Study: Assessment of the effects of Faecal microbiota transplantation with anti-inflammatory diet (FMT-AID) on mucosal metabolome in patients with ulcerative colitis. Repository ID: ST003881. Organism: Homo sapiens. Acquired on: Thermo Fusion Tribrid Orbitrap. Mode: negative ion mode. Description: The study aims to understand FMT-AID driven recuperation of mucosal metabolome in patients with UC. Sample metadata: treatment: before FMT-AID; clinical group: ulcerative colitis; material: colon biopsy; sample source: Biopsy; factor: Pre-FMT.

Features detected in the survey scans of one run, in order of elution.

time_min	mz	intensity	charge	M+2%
3.09	286.0254	1.2e4	-	-
3.09	465.0191	1.1e4	-	-
3.09	257.0781	9.9e3	-	-
3.09	251.9383	9.1e3	-	-
3.09	326.9036	8.8e3	-	-
3.09	196.8851	8.5e3	-	-
3.09	117.9189	7.3e3	-	-
3.09	225.0171	6.7e3	-	-
3.12	118.9326	1.4e4	-	-
3.12	112.9877	1.1e4	-	-
3.12	579.0274	7.4e3	-	-
3.12	286.9122	4.7e3	-	-
3.15	228.9967	1.8e4	-	-
3.15	414.0435	1.1e4	-	-
3.15	163.8973	9.1e3	-	-
3.15	190.0721	8.0e3	-	-
3.15	117.9357	4.8e3	-	-
3.18	146.9232	3.0e4	-	-
3.18	186.9295	2.2e4	-	-
3.18	361.0907	1.5e4	-	-
3.18	161.8940	8.7e3	-	-
3.21	611.1452	6.4e4	1	-
3.21	236.9266	1.3e4	-	-
3.21	359.8712	1.2e4	-	-
3.21	328.9038	1.1e4	-	-
3.21	508.8765	8.4e3	-	-
3.21	427.8587	7.5e3	-	-
3.21	215.8685	6.9e3	-	-
3.21	287.9056	6.9e3	-	-
3.21	248.0777	6.6e3	-	-
3.21	194.9898	6.4e3	-	-
3.21	314.8741	6.4e3	-	-
3.21	343.9951	4.9e3	-	-
3.24	207.0147	5.5e4	-	-
3.24	352.8538	2.4e4	-	-
3.24	375.8781	1.9e4	-	-
3.24	233.9469	1.2e4	-	-
3.24	309.8701	1.0e4	-	-
3.24	158.8930	8.7e3	-	-
3.24	184.8897	7.3e3	-	-
3.24	137.0355	7.2e3	-	-
3.24	343.9062	5.2e3	-	-
3.27	164.9474	6.0e4	-	-
3.27	226.9181	3.2e4	-	-
3.27	633.1271	1.0e4	-	-
3.27	240.8709	5.4e3	-	-
3.30	163.9413	1.7e4	-	-
3.30	421.8836	1.0e4	-	-
3.30	199.0724	9.8e3	-	-
3.30	203.9364	8.7e3	-	-
3.30	252.9164	7.7e3	-	-
3.30	209.9354	7.5e3	-	-
3.30	360.9709	7.4e3	-	-
3.30	174.9604	7.1e3	-	-
3.30	199.0976	6.8e3	-	-
3.33	404.1789	5.0e4	1	-
3.33	218.0670	1.6e4	-	-
3.33	443.8655	1.1e4	-	-
3.33	337.8886	9.1e3	-	-
3.33	232.9351	7.8e3	-	-
3.33	177.0209	7.7e3	-	-
3.33	154.9961	7.2e3	-	-
3.33	232.9319	7.2e3	-	-
3.36	437.8486	1.1e4	-	-
3.36	424.8183	9.9e3	-	-
3.36	299.9192	9.8e3	-	-
3.36	212.9976	7.3e3	-	-
3.36	113.0606	6.6e3	-	-
3.36	127.0035	5.9e3	-	-
3.39	241.8827	3.1e4	-	-
3.39	307.8907	2.8e4	-	-
3.39	368.9996	1.7e4	-	-
3.39	89.0337	1.4e4	-	-
3.39	190.8884	1.2e4	-	-
3.39	116.9420	9.1e3	-	-
3.39	329.8386	7.7e3	-	-
3.39	364.0265	6.8e3	-	-
3.39	90.9082	5.6e3	-	-
3.42	91.0130	4.3e4	-	-
3.42	257.9138	3.4e4	-	-
3.42	264.1372	3.3e4	-	-
3.42	353.8961	3.2e4	-	-
3.42	365.8838	3.2e4	-	-
3.42	98.9557	3.1e4	-	-
3.42	305.0182	3.0e4	-	-
3.42	208.9346	1.4e4	-	-
3.42	196.9852	1.1e4	-	-
3.42	286.9699	9.1e3	-	-
3.42	493.9842	9.0e3	-	-
3.42	164.8954	8.7e3	-	-
3.42	297.9008	6.2e3	-	-
3.42	330.8993	6.1e3	-	-
3.42	111.0450	5.7e3	-	-
3.42	171.9469	5.7e3	-	-
3.45	219.0776	2.8e4	-	-
3.45	291.8838	1.7e4	-	-
3.45	418.0300	1.5e4	-	-
3.45	425.9970	1.4e4	-	-
3.45	369.8611	1.2e4	-	-
3.45	254.9171	1.2e4	-	-
